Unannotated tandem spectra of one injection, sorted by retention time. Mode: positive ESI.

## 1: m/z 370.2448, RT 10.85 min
147.0805	8
259.1670	9
271.2083	17
289.2158	31
290.2211	11
299.1997	24
317.2096	100
318.2154	20
335.2213	36
336.2236	11

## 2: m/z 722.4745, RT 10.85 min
199.0571	5
335.2236	8
336.2128	6
353.2310	100
354.2395	18
370.2649	14
371.2394	5
462.1725	7

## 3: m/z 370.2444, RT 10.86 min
147.0787	9
177.1262	8
259.1669	11
271.2094	12
289.2162	29
299.1979	20
317.2110	100
318.2138	19
335.2216	37
336.2324	7

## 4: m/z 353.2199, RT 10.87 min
95.0495	30
147.0795	24
233.1562	18
259.1681	16
271.2055	30
289.2148	37
299.1977	29
317.2124	100
318.2082	24
335.2209	16

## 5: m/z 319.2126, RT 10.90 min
81.0709	16
95.0866	15
107.0493	34
119.0859	20
131.0840	22
133.0982	17
149.0967	100
150.0989	11
161.1315	13
301.2111	15

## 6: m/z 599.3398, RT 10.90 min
149.0969	25
181.0482	100
199.0585	30
207.0637	20
245.1095	12
255.2097	14
263.1253	20
301.2166	34
302.2211	13
319.2283	31

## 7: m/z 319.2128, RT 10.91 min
81.0686	10
93.0696	10
95.0841	14
107.0494	41
119.0882	11
131.0849	13
149.0958	100
150.0985	10
161.1339	18
301.2128	12

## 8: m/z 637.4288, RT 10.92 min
99.0458	8
149.0963	96
150.0999	12
229.1808	7
283.2014	7
301.2152	83
302.2233	32
319.2293	100
320.2315	21
359.2127	12

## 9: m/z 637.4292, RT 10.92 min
149.0958	93
150.1014	9
255.2112	7
273.2171	5
283.2258	6
301.2161	71
302.2134	25
319.2267	100
320.2322	20
359.2207	5

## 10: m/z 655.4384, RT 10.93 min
149.0966	63
150.0980	8
255.2130	4
273.2162	4
283.2005	4
301.2148	67
302.2162	16
303.2238	4
319.2261	100
320.2298	22

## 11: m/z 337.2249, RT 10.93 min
95.0850	22
107.0479	20
149.0960	100
161.1312	43
175.1126	22
233.1901	24
255.2102	18
273.2169	24
283.2065	23
301.2124	42

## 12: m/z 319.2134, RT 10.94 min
95.0852	9
107.0485	39
119.0849	10
121.0999	6
131.0853	9
149.0960	100
150.1013	8
161.1323	14
189.1261	7
301.2162	8

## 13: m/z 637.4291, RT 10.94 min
149.0962	78
150.0994	7
171.1375	3
255.2098	4
301.2147	65
302.2206	15
319.2256	100
320.2303	22

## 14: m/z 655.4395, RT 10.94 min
149.0963	49
150.1005	7
301.2160	48
302.2199	8
319.2257	100
320.2298	21

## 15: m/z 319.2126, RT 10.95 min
95.0855	10
107.0484	51
119.0855	10
131.0854	10
133.0990	7
149.0962	100
150.0997	12
161.1319	18
189.1266	9
301.2133	9

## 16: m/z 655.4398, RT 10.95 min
149.0963	51
150.1010	4
301.2155	54
302.2192	11
319.2256	100
320.2290	21

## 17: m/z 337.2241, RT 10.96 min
95.0858	18
107.0484	22
119.0844	20
121.1008	18
149.0957	100
161.1305	29
175.1099	22
189.1258	18
283.2043	20
301.2171	24

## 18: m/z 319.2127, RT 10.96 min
93.0700	6
95.0849	8
107.0485	45
119.0866	7
131.0850	11
149.0964	100
150.0980	12
161.1317	16
189.1274	7
301.2173	8

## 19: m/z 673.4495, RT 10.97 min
149.0959	46
283.2065	3
301.2163	57
302.2191	12
319.2271	100
320.2303	19
321.2263	3
337.2346	6

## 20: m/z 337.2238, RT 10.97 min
95.0861	20
107.0489	24
149.0962	100
159.1171	18
161.1317	29
175.1101	18
203.1449	15
273.2167	26
283.2033	15
301.2161	33

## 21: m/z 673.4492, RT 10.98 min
149.0965	50
150.1014	6
171.1367	4
301.2174	61
302.2185	13
319.2261	100
320.2298	21
321.2216	4
337.2360	8

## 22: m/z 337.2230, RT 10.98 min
81.0700	22
95.0852	21
107.0490	32
149.0967	100
161.1328	35
219.1366	31
233.1912	23
273.2226	23
283.2023	21
301.2158	40

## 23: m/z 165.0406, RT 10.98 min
65.0372	12
77.0386	56
79.0524	35
81.0338	9
91.0547	92
95.0130	100
105.0415	11
107.0490	8
109.0642	28
119.0477	18

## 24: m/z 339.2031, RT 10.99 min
95.0858	30
119.0853	23
149.0961	100
161.1329	44
175.1069	30
219.1372	71
275.2037	26
301.2138	29
303.1969	74
304.2029	23

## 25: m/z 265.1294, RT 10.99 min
83.0483	100
84.0498	8
91.0535	8
105.0680	10
107.0862	10
119.0825	12
137.0572	12
147.0439	21
147.0796	8
165.0551	42

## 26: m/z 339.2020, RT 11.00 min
149.0962	32
191.1036	11
205.1208	18
219.1371	100
220.1429	16
257.1911	14
275.2001	24
285.1841	15
303.1956	65
304.1965	15

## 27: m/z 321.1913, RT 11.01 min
95.0843	11
107.0479	39
108.0505	13
119.0864	14
131.0838	11
149.0957	100
150.1007	16
161.1335	22
175.1141	9
219.1352	10

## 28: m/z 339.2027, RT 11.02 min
95.0856	14
149.0954	19
201.1272	17
205.1188	14
219.1369	100
220.1420	13
257.1897	14
275.2022	26
285.1851	20
303.1946	61

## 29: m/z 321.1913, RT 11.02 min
95.0868	12
107.0494	35
107.0861	12
119.0863	17
131.0863	13
149.0961	100
150.0984	24
161.1322	21
201.1354	13
219.1378	26

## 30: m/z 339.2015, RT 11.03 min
191.1085	10
205.1234	12
219.1376	100
220.1422	19
245.1540	11
257.1890	15
275.1984	32
285.1856	23
303.1955	78
304.1967	17

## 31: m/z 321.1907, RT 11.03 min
81.0697	17
93.0694	20
107.0515	20
119.0860	18
149.0974	100
150.0976	27
161.1288	26
201.1233	17
219.1387	42
303.1875	18

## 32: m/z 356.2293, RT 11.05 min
191.1035	7
205.1192	6
219.1377	34
220.1413	6
275.1981	18
285.1833	18
303.1942	100
304.1950	22
321.2022	5
322.1951	5

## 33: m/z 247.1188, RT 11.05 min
83.0497	29
85.0648	19
93.0719	19
95.0137	52
99.0427	18
121.0640	100
121.0996	20
149.0603	87
150.0621	14
165.0913	14

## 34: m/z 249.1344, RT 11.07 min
83.0493	43
85.0644	28
93.0698	26
95.0126	100
99.0454	20
105.0706	18
121.0655	54
121.1002	31
149.0592	77
150.0618	16

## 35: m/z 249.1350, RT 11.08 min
83.0493	59
85.0652	25
91.0544	17
93.0684	34
95.0122	100
99.0438	27
105.0711	18
121.0644	44
121.1018	43
149.0586	47

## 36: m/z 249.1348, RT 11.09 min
83.0493	86
85.0640	32
93.0688	35
95.0122	100
99.0447	22
107.0868	19
119.0859	24
121.0661	32
121.0994	29
149.0605	36

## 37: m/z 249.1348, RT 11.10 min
83.0482	100
85.0649	20
93.0684	25
95.0129	95
99.0431	17
107.0863	23
121.0653	24
121.1023	28
147.1148	17
149.0600	26

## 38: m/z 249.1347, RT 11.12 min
81.0702	25
83.0491	100
85.0651	27
93.0697	34
95.0130	84
99.0455	20
105.0692	26
119.0849	23
121.0649	30
121.1005	44

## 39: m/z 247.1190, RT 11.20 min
83.0493	33
85.0641	30
93.0685	20
95.0127	100
99.0479	18
107.0856	15
121.0644	19
121.1003	32
123.0796	15
165.0901	23

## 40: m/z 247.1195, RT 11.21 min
83.0488	57
85.0631	40
93.0688	22
95.0124	100
99.0422	30
105.0704	20
107.0843	18
119.0847	17
121.1029	30
123.0784	23

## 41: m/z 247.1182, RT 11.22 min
83.0474	49
85.0635	27
93.0688	29
95.0121	100
99.0429	25
119.0849	15
121.0630	19
121.1018	24
123.0799	20
165.0890	19

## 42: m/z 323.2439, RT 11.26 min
81.0715	40
83.0838	38
95.0851	62
107.0485	44
121.1007	45
133.1006	40
149.0965	100
159.1188	40
163.1078	39
173.1322	43

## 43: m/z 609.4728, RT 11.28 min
149.0959	100
150.0973	10
207.1947	4
287.2323	9
288.3010	4
303.2227	6
305.2456	69
306.2595	14
593.4626	5
599.8644	4

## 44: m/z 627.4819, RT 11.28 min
149.0979	90
151.0984	8
157.1561	5
287.2308	9
288.1571	5
305.2477	100
306.2476	24
323.2574	19
323.3199	5
518.3328	4

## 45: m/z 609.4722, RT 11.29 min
149.0964	100
150.1034	10
157.1565	3
287.1321	6
287.2391	6
287.2917	3
305.2491	65
306.2519	17
307.2648	3

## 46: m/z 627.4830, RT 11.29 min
149.0957	96
150.0971	14
157.1589	7
173.1283	7
247.2108	5
287.2326	6
305.2467	100
306.2554	21
307.2602	5
323.2542	19

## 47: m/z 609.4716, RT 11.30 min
149.0956	100
150.1011	13
157.1706	6
287.2368	4
305.2451	61
306.2474	12
307.2642	3
361.1889	4

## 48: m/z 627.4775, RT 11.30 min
107.0498	8
149.0958	82
150.1009	8
161.1514	5
269.2363	4
287.2309	15
305.2475	100
306.2502	22
323.2582	15
324.2609	5

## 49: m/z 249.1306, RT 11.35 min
83.0488	89
85.0642	30
93.0691	21
95.0132	100
99.0443	23
105.0699	17
111.0450	18
119.0857	21
121.0990	29
165.0892	20

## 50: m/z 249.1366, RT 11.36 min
83.0481	100
85.0637	31
93.0730	15
95.0127	91
99.0447	32
105.0669	19
111.0426	23
121.1007	39
147.0836	15
165.0899	17

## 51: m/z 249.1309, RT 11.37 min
83.0486	73
85.0645	35
93.0693	21
95.0131	100
99.0431	27
105.0690	12
111.0426	36
119.0868	14
121.1011	30
165.0899	18

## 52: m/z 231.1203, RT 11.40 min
79.0516	6
81.0701	14
93.0686	18
95.0132	100
105.0688	15
109.0633	10
121.1005	27
133.0902	7
145.0995	9
147.0844	6

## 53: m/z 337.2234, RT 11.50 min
81.0673	12
95.0864	16
107.0846	10
119.0848	9
121.1043	14
231.2096	27
277.2142	100
278.2201	26
291.2254	13
301.2154	11

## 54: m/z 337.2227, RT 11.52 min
95.0848	17
107.0873	13
121.1008	37
135.1181	14
139.0727	10
221.1546	11
231.2098	33
277.2148	100
278.2185	27
291.2336	14

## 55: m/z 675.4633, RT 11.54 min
275.2315	10
277.2172	72
278.2156	20
303.2306	100
304.2318	18
319.2324	22
320.2394	15
321.2413	30
337.2354	53
338.2404	14

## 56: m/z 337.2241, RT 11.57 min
95.0847	10
121.1030	10
123.1140	10
135.1165	9
139.0724	9
221.1544	10
231.2058	20
277.2157	100
278.2169	16
291.2312	15

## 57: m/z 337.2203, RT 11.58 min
95.0866	9
107.0831	13
121.1048	12
161.1294	9
195.1354	11
231.2092	23
232.2088	10
277.2145	100
278.2209	19
291.2340	9

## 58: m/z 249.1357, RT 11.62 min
79.0542	4
83.0490	100
84.0518	8
85.0653	14
93.0694	8
95.0122	52
99.0446	7
119.0833	8
121.1017	14
165.0920	5

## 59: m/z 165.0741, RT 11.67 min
77.0370	12
79.0541	5
89.0390	5
91.0507	12
92.0654	6
93.0685	10
95.0127	100
117.0726	6

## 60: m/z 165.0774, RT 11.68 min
77.0339	10
79.0545	7
81.0355	7
81.0706	7
91.0546	24
93.0714	7
95.0128	100
96.0128	6
109.0592	6
117.0692	7

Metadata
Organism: Eremophila rotundifolia
MS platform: micrOTOF-Q II
Study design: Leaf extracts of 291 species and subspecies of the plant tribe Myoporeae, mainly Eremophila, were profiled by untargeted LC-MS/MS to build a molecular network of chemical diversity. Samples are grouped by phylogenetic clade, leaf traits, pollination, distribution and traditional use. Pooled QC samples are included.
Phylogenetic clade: h11
Setting: eremean
Material: leaf extract
Study: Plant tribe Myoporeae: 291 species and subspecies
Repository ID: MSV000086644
